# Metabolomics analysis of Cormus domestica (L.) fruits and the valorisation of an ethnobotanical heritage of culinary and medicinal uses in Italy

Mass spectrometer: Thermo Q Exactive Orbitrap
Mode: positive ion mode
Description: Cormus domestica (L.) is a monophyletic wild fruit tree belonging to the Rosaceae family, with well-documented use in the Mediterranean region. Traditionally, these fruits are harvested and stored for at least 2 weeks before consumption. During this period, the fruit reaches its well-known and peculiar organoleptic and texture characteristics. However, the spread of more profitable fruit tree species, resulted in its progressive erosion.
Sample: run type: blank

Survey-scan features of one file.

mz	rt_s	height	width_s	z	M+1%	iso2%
239.089	733	6.3e5	104	-	-	-
162.991	733	1.5e6	6	-	-	-
758.221	733	1.4e6	2	-	-	-
167.067	733	6.2e5	3	-	-	-
155.107	733	4.7e5	12	-	-	-
907.771	733	4.3e5	12	-	-	-
395.303	733	4.3e5	14	-	-	-
369.297	734	4.5e5	2	-	-	-
149.004	734	4.5e5	24	-	-	-
554.854	734	5.3e5	13	-	-	-
138.989	734	4.8e5	14	-	-	-
569.453	735	9.7e5	2	1	50	-
149.018	735	9.1e5	23	-	-	-
285.242	735	4.4e5	7	-	-	-
743.615	735	1.2e6	9	1	50	-
581.526	735	1.1e6	12	-	-	-
116.990	735	4.4e5	5	-	-	-
229.141	735	9.5e5	116	-	-	-
195.062	735	4.7e5	2	-	-	-
139.063	736	4.8e5	4	-	-	-
297.167	736	4.5e5	4	-	-	-
123.041	736	4.4e5	9	-	-	-
203.052	736	4.6e5	27	-	-	-
582.529	737	5.5e5	6	-	-	-
195.087	737	5.1e5	7	-	-	-
152.969	737	4.6e5	14	-	-	-
140.032	737	4.4e5	7	-	-	-
159.157	737	4.6e5	6	-	-	-
195.122	737	4.5e5	8	-	-	-
194.115	737	4.4e5	6	-	-	-
185.042	737	7.8e5	60	-	-	-
167.067	737	5.5e5	3	-	-	-
413.323	737	4.6e5	4	-	-	-
212.935	737	4.5e5	8	-	-	-
387.056	738	8.7e5	90	-	-	-
162.991	738	1.4e6	7	-	-	-
237.146	738	1.2e6	126	-	-	-
634.875	738	9.9e5	96	-	-	-
409.271	739	5.1e5	13	-	-	-
379.281	739	5.8e5	37	-	-	-
158.096	739	5.0e5	13	-	-	-
473.344	739	4.5e5	20	-	-	-
372.318	739	4.5e5	4	-	-	-
171.074	740	4.4e5	22	-	-	-
566.888	740	1.5e6	94	-	-	-
195.062	740	4.4e5	5	-	-	-
495.380	740	9.8e5	3	-	-	-
133.030	740	4.8e5	4	-	-	-
136.073	740	1.0e6	121	-	-	-
251.125	741	6.8e5	58	-	-	-
116.990	741	5.0e5	3	-	-	-
133.040	741	4.9e5	6	-	-	-
217.047	741	4.5e5	9	-	-	-
116.070	742	4.7e5	54	-	-	-
203.059	742	4.4e5	6	-	-	-
194.115	742	6.1e5	18	-	-	-
193.131	742	4.4e5	2	-	-	-
228.955	742	4.5e5	12	-	-	-
116.990	743	5.0e5	2	-	-	-
339.345	743	4.4e5	4	-	-	-
83.010	743	1.0e6	121	-	-	-
176.922	743	8.9e5	102	-	-	-
306.894	743	7.7e5	56	-	-	-
167.067	743	6.5e5	3	-	-	-
185.031	743	5.3e5	87	-	-	-
90.091	743	4.9e5	25	-	-	-
140.068	743	4.8e5	36	-	-	-
284.294	743	4.7e5	9	-	-	-
731.615	744	4.3e5	5	-	-	-
108.081	744	9.9e5	122	-	-	-
155.154	744	5.2e5	52	-	-	-
178.975	744	4.6e5	28	-	-	-
149.018	744	8.9e5	5	-	-	-
215.125	744	8.1e5	120	-	-	-
276.977	744	5.0e5	11	-	-	-
141.091	744	4.7e5	13	-	-	-
209.000	744	4.4e5	4	-	-	-
273.167	745	5.2e5	57	-	-	-
169.980	745	4.3e5	2	-	-	-
195.099	745	9.9e5	121	-	-	-
116.990	745	4.9e5	5	-	-	-
302.144	746	2.5e6	128	-	-	-
162.991	746	1.4e6	6	-	-	-
245.078	746	7.2e5	101	-	-	-
245.114	746	9.5e5	63	-	-	-
149.018	746	1.0e6	11	-	-	-
305.157	746	9.8e5	129	-	-	-
295.151	746	4.6e5	3	-	-	-
352.897	747	5.8e5	44	-	-	-
147.050	747	4.4e5	20	-	-	-
267.156	747	5.8e5	115	-	-	-
284.295	747	5.3e5	3	-	-	-
76.047	747	4.8e5	15	-	-	-
543.510	748	8.5e5	8	-	-	-
169.047	748	8.5e5	60	-	-	-
207.099	748	5.7e5	59	-	-	-
161.986	748	4.6e5	3	-	-	-
236.071	748	1.7e6	130	-	-	-
116.990	748	4.8e5	12	-	-	-
109.101	748	4.6e5	13	-	-	-
